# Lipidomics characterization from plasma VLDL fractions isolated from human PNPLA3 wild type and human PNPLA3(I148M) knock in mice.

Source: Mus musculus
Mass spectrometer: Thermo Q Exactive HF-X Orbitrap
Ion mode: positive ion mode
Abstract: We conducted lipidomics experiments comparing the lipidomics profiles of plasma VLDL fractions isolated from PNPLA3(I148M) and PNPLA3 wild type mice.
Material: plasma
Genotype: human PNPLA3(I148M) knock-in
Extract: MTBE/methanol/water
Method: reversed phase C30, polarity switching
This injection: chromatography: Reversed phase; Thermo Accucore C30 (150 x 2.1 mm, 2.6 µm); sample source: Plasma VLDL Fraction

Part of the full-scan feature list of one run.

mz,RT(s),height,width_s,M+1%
215.079,1389,4.5e5,149,-
240.153,1389,1.6e5,35,-
213.171,1389,1.5e5,15,-
365.229,1389,1.4e5,6,-
444.187,1389,1.4e5,11,-
674.619,1390,1.7e5,8,-
258.156,1390,1.7e5,40,-
254.161,1390,1.3e5,6,-
948.897,1391,2.8e5,13,-
908.975,1391,1.4e5,11,-
225.160,1391,1.4e5,13,-
739.704,1392,1.5e5,18,-
311.208,1392,1.3e5,8,-
216.160,1392,1.3e5,20,-
219.145,1392,3.1e5,184,-
757.693,1392,2.2e5,36,-
309.154,1392,1.6e5,17,-
249.133,1392,1.6e5,8,-
262.050,1393,2.4e5,161,-
897.825,1393,2.1e5,7,-
252.145,1393,1.5e5,8,-
313.198,1393,1.4e5,17,-
351.214,1393,1.4e5,10,-
225.207,1393,1.4e5,6,-
276.107,1395,3.9e5,223,-
988.927,1395,2.4e5,9,-
338.217,1395,1.7e5,5,-
701.729,1395,1.7e5,10,-
969.891,1395,1.6e5,5,-
354.285,1395,1.3e5,8,-
329.157,1396,1.7e5,42,-
327.178,1396,1.6e5,16,-
1077.162,1396,1.5e5,10,-
430.364,1397,1.8e5,26,-
207.149,1397,1.7e5,21,-
252.181,1397,1.6e5,10,-
293.172,1397,1.5e5,13,-
325.260,1397,1.3e5,18,-
281.233,1397,1.2e5,6,-
408.333,1399,1.9e5,42,-
668.618,1399,1.7e5,24,-
1021.100,1399,2.7e5,189,-
204.160,1399,2.0e5,148,-
874.786,1399,1.9e5,8,-
407.335,1399,1.8e5,39,-
798.720,1399,1.5e5,9,-
365.155,1399,1.4e5,13,-
329.245,1399,1.4e5,7,-
365.136,1400,2.7e5,147,-
432.281,1400,1.7e5,45,-
209.165,1400,1.6e5,12,-
222.135,1400,1.6e5,37,-
440.385,1400,1.1e5,4,-
218.108,1401,2.2e5,91,-
922.880,1401,2.1e5,5,-
339.178,1401,1.6e5,11,-
549.538,1402,2.0e5,56,-
254.161,1402,1.7e5,20,-
549.482,1402,1.6e5,11,-
785.688,1403,2.9e5,149,-
766.718,1403,2.8e5,148,-
257.136,1403,2.0e5,40,-
204.124,1403,1.7e5,54,-
1071.940,1403,1.6e5,8,-
249.133,1403,1.5e5,6,-
496.385,1403,1.4e5,11,-
283.224,1404,3.7e5,151,-
540.448,1404,2.4e5,150,-
421.352,1404,2.4e5,24,-
294.155,1404,1.8e5,41,-
875.756,1404,1.8e5,72,-
216.159,1404,1.6e5,19,-
339.250,1404,1.5e5,11,-
420.332,1404,1.5e5,19,-
537.506,1404,1.3e5,13,-
962.911,1405,3.2e5,12,-
740.578,1405,2.3e5,19,-
272.186,1405,1.9e5,62,-
242.125,1405,1.8e5,5,-
830.710,1405,1.5e5,9,-
1155.156,1406,2.2e5,117,-
1072.063,1406,1.9e5,13,-
466.376,1406,1.5e5,9,-
335.978,1407,1.3e5,8,-
815.718,1408,1.7e5,8,-
1007.864,1409,4.3e5,146,-
769.693,1409,2.2e5,20,-
305.157,1409,1.6e5,16,-
222.171,1409,1.6e5,21,-
322.272,1409,1.6e5,7,-
332.149,1409,1.5e5,19,-
311.208,1409,1.4e5,9,-
321.240,1409,1.4e5,9,-
263.111,1409,1.1e5,3,-
743.678,1410,2.3e5,48,-
725.688,1410,1.8e5,90,-
212.195,1410,1.1e5,11,-
335.219,1411,1.8e5,83,-
257.114,1411,1.7e5,17,-
211.144,1411,1.5e5,14,-
1100.094,1412,1.5e5,11,-
801.495,1412,1.1e5,4,-
215.139,1413,1.4e5,22,-
565.538,1413,1.3e5,10,-
384.347,1414,1.7e5,52,-
453.325,1414,1.5e5,29,-
229.105,1414,1.5e5,11,-
214.216,1414,1.3e5,4,-
242.125,1414,1.2e5,8,-
271.176,1415,1.9e5,48,-
259.152,1415,1.4e5,16,-
354.285,1415,1.3e5,11,-
282.192,1415,1.1e5,6,-
258.156,1416,1.8e5,14,-
273.131,1416,1.5e5,14,-
240.153,1416,1.4e5,10,-
257.173,1416,1.3e5,11,-
674.620,1416,1.3e5,6,-
337.104,1417,3.6e5,149,-
1182.183,1417,1.5e5,12,-
228.146,1417,1.5e5,5,-
466.376,1417,1.4e5,5,-
225.207,1417,1.4e5,5,-
252.109,1417,1.4e5,18,-
299.110,1418,4.7e5,151,-
1049.131,1418,2.6e5,148,-
232.166,1418,1.7e5,16,-
309.154,1418,1.5e5,10,-
969.890,1418,1.3e5,11,-
231.120,1419,2.5e5,148,-
936.895,1419,2.2e5,5,-
469.393,1419,2.0e5,26,-
266.147,1419,1.8e5,31,-
281.172,1419,1.6e5,17,-
339.214,1419,1.4e5,17,-
437.193,1420,2.7e5,145,-
369.350,1420,2.4e5,12,-
994.071,1420,2.3e5,168,-
277.202,1420,1.9e5,46,-
267.144,1420,1.7e5,55,-
1077.161,1420,1.5e5,11,-
706.594,1420,1.4e5,10,-
537.506,1420,1.4e5,8,-
295.138,1420,1.2e5,7,-
295.151,1420,1.2e5,11,-
547.289,1421,1.7e5,70,-
440.314,1421,1.6e5,54,-
293.172,1421,1.4e5,7,-
216.146,1421,1.3e5,4,-
295.176,1421,1.2e5,9,-
270.156,1422,1.6e5,17,-
311.208,1422,1.6e5,7,-
421.365,1422,1.4e5,4,-
740.702,1422,2.2e5,40,-
222.135,1422,2.0e5,18,-
288.253,1422,1.8e5,108,-
496.385,1422,1.7e5,11,-
549.482,1422,1.6e5,15,-
251.125,1422,1.6e5,70,-
252.181,1422,1.4e5,21,-
668.617,1423,1.9e5,24,-
381.341,1423,1.6e5,18,-
217.120,1423,1.5e5,16,-
302.233,1423,1.5e5,7,-
769.693,1424,1.9e5,19,-
430.364,1424,1.7e5,17,-
296.133,1424,1.1e5,7,-
452.358,1425,2.1e5,39,-
1072.062,1425,1.5e5,20,-
288.130,1425,1.4e5,4,-
211.144,1425,1.4e5,6,-
327.300,1425,1.3e5,7,-
420.347,1425,1.3e5,7,-
685.590,1425,1.1e5,7,-
311.256,1426,2.4e5,147,-
922.908,1426,1.7e5,9,-
830.710,1426,1.7e5,37,-
509.475,1426,1.6e5,26,-
297.192,1426,1.4e5,9,-
744.674,1427,2.6e5,51,-
542.427,1427,1.9e5,89,-
757.693,1427,1.7e5,15,-
311.183,1427,1.6e5,39,-
222.171,1427,1.4e5,6,-
270.142,1428,2.2e5,148,-
214.217,1428,1.7e5,23,-
224.150,1428,1.5e5,48,-
563.534,1428,1.5e5,10,-
421.352,1429,2.0e5,50,-
815.717,1429,1.8e5,21,-
937.006,1429,1.7e5,57,-
293.209,1429,1.7e5,23,-
212.159,1429,1.6e5,19,-
295.151,1429,1.5e5,8,-
343.224,1429,2.2e5,153,-
638.628,1429,1.9e5,55,-
261.196,1429,1.8e5,39,-
407.335,1429,1.7e5,29,-
429.319,1429,1.4e5,25,-
310.112,1429,1.2e5,10,-
266.173,1430,3.2e5,147,-
343.246,1430,2.0e5,83,-
257.114,1430,1.7e5,5,-
264.181,1430,1.7e5,10,-
240.153,1430,1.7e5,25,-
217.120,1430,1.4e5,5,-
229.191,1430,1.4e5,7,-
259.152,1430,1.3e5,11,-
293.172,1431,1.9e5,12,-
276.157,1431,1.6e5,13,-
442.330,1431,1.3e5,5,-
279.157,1432,1.4e5,6,-
801.495,1432,1.4e5,9,-
327.202,1432,1.3e5,8,-
230.175,1432,1.2e5,7,-
242.125,1433,1.6e5,11,-
735.638,1434,1.7e5,70,-
201.123,1434,1.1e5,14,-
453.398,1435,1.8e5,37,-
309.130,1436,2.2e5,223,-
338.217,1436,1.9e5,87,-
313.996,1436,1.5e5,21,-
894.885,1436,4.5e5,7,59
469.393,1436,1.7e5,22,-
252.108,1436,1.6e5,17,-
244.140,1437,2.7e5,107,-
409.198,1437,2.4e5,145,-
311.208,1437,1.7e5,12,-
329.245,1438,1.6e5,8,-
285.192,1438,1.5e5,8,-
533.541,1439,1.9e5,43,-
205.075,1439,1.4e5,6,-
252.145,1439,1.3e5,6,-
563.533,1439,1.2e5,6,-
537.506,1440,1.4e5,6,-
444.186,1440,1.3e5,7,-
1071.940,1440,1.2e5,6,-
680.579,1441,4.1e5,145,-
667.663,1441,1.6e5,10,-
522.509,1441,1.2e5,6,-
787.688,1442,2.6e5,145,-
286.238,1443,2.1e5,127,-
220.106,1443,2.0e5,63,-
686.440,1443,1.9e5,45,-
420.332,1443,1.5e5,13,-
349.235,1443,1.4e5,11,-
254.161,1443,1.4e5,18,-
430.364,1443,1.5e5,10,-
413.324,1443,1.5e5,6,-
859.762,1443,1.4e5,17,-
335.978,1443,1.3e5,9,-
305.157,1443,1.3e5,6,-
393.298,1443,1.2e5,6,-
229.105,1444,1.9e5,50,-
524.367,1444,1.7e5,29,-
1072.063,1444,1.6e5,13,-
565.537,1444,1.4e5,11,-
309.154,1445,1.4e5,7,-
302.234,1445,1.4e5,8,-
333.240,1445,1.1e5,6,-
294.155,1446,2.3e5,64,-
791.689,1446,1.5e5,4,-
211.169,1446,1.3e5,5,-
483.272,1447,2.3e5,144,-
765.720,1447,2.0e5,44,-
291.254,1447,1.9e5,106,-
329.157,1447,1.8e5,37,-
293.197,1447,1.8e5,15,-
224.891,1447,1.7e5,24,-
279.157,1447,1.7e5,9,-
281.172,1447,1.6e5,15,-
257.136,1447,1.6e5,10,-
375.307,1447,1.3e5,9,-
242.125,1447,1.2e5,6,-
240.171,1448,2.2e5,219,-
518.260,1448,2.2e5,84,-
743.678,1448,1.9e5,14,-
937.005,1448,1.7e5,40,-
415.211,1449,3.4e5,241,-
201.160,1449,3.2e5,243,-
248.124,1449,2.1e5,145,-
740.701,1449,2.0e5,65,-
311.183,1449,1.8e5,9,-
214.217,1449,1.5e5,3,-
1071.940,1449,1.5e5,10,-
252.181,1449,1.5e5,13,-
288.130,1449,1.4e5,23,-
258.156,1450,1.8e5,22,-
301.126,1450,1.7e5,35,-
769.692,1450,1.7e5,10,-
332.149,1450,1.7e5,28,-
275.147,1450,1.6e5,19,-
257.114,1450,1.4e5,5,-
273.156,1450,1.1e5,7,-
392.313,1451,4.2e5,148,-
304.121,1451,1.9e5,53,-
496.385,1451,1.6e5,11,-
674.620,1451,1.6e5,15,-
354.285,1451,1.4e5,7,-
563.534,1451,1.3e5,4,-
286.134,1451,1.3e5,5,-
444.186,1451,1.3e5,15,-
993.069,1452,3.2e5,149,-
265.127,1452,2.5e5,146,-
245.136,1452,2.1e5,114,-
345.188,1452,2.1e5,100,-
249.133,1452,1.6e5,21,-
339.250,1452,1.2e5,5,-
230.175,1452,1.2e5,7,-
215.175,1453,2.0e5,96,-
283.187,1453,2.0e5,67,-
1077.162,1453,1.7e5,10,-
295.151,1453,1.6e5,27,-
475.393,1453,1.5e5,21,-
392.288,1453,1.2e5,13,-
235.191,1455,1.6e5,6,-
310.112,1456,1.4e5,23,-
242.125,1456,1.3e5,9,-
211.144,1456,1.2e5,7,-
390.298,1457,2.9e5,146,-
313.198,1457,1.9e5,78,-
313.996,1457,1.9e5,69,-
730.659,1457,1.7e5,14,-
339.214,1457,1.5e5,17,-
205.075,1457,1.5e5,6,-
522.508,1457,1.3e5,4,-
440.385,1457,1.3e5,7,-
408.332,1457,1.8e5,61,-
238.191,1457,1.6e5,6,-
466.376,1457,1.6e5,13,-
293.172,1457,1.4e5,20,-
320.146,1457,1.2e5,5,-
948.930,1458,2.1e5,10,-
658.510,1458,2.0e5,33,-
204.124,1458,1.8e5,30,-
549.482,1458,1.6e5,24,-
875.756,1458,1.5e5,7,-
277.069,1458,1.4e5,9,-
281.234,1459,1.8e5,24,-
341.230,1459,1.6e5,9,-
420.332,1459,1.3e5,17,-
321.264,1460,1.8e5,65,-
563.533,1460,1.7e5,4,-
469.393,1461,2.0e5,18,-
279.158,1462,1.7e5,18,-
453.325,1462,1.7e5,29,-
233.101,1462,1.5e5,8,-
252.145,1462,1.5e5,33,-
339.250,1462,1.3e5,5,-
659.604,1463,2.7e5,217,-
267.144,1463,1.5e5,5,-
369.349,1463,1.5e5,13,-
323.219,1463,1.4e5,15,-
211.097,1463,1.3e5,9,-
249.133,1464,1.6e5,18,-
496.385,1464,1.6e5,4,-
638.628,1464,1.5e5,10,-
354.285,1464,1.2e5,8,-
1072.062,1464,1.5e5,7,-
365.155,1464,1.4e5,16,-
584.473,1464,1.3e5,7,-
706.643,1464,1.2e5,5,-
686.656,1465,1.9e5,51,-
209.165,1465,1.9e5,33,-
228.146,1465,1.7e5,17,-
730.657,1465,1.5e5,10,-
815.718,1466,1.5e5,8,-
430.364,1466,1.4e5,20,-
220.106,1468,1.8e5,42,-
477.478,1468,1.8e5,48,-
215.139,1468,1.2e5,6,-
263.187,1469,1.7e5,8,-
444.186,1469,1.4e5,3,-
214.217,1470,1.4e5,6,-
264.181,1470,1.4e5,18,-
307.249,1471,2.3e5,131,-
706.594,1471,1.5e5,11,-
801.495,1471,1.3e5,21,-
296.133,1471,1.3e5,8,-
302.234,1471,1.2e5,8,-
685.436,1471,4.0e5,146,-
453.325,1471,1.6e5,30,-
201.123,1471,1.5e5,10,-
409.312,1472,4.2e5,148,-
365.192,1472,2.1e5,49,-
261.196,1472,2.0e5,55,-
271.176,1472,1.5e5,24,-
705.591,1473,2.7e5,144,-
407.335,1473,1.7e5,39,-
263.111,1473,1.5e5,23,-
739.704,1473,1.4e5,6,-
211.144,1473,1.3e5,14,-
245.161,1473,1.2e5,24,-
726.611,1474,3.5e5,46,-
360.324,1474,2.5e5,144,-
210.085,1474,1.9e5,72,-
207.149,1474,1.8e5,79,-
293.209,1474,1.5e5,19,-
305.157,1474,1.4e5,16,-
365.155,1474,1.3e5,5,-
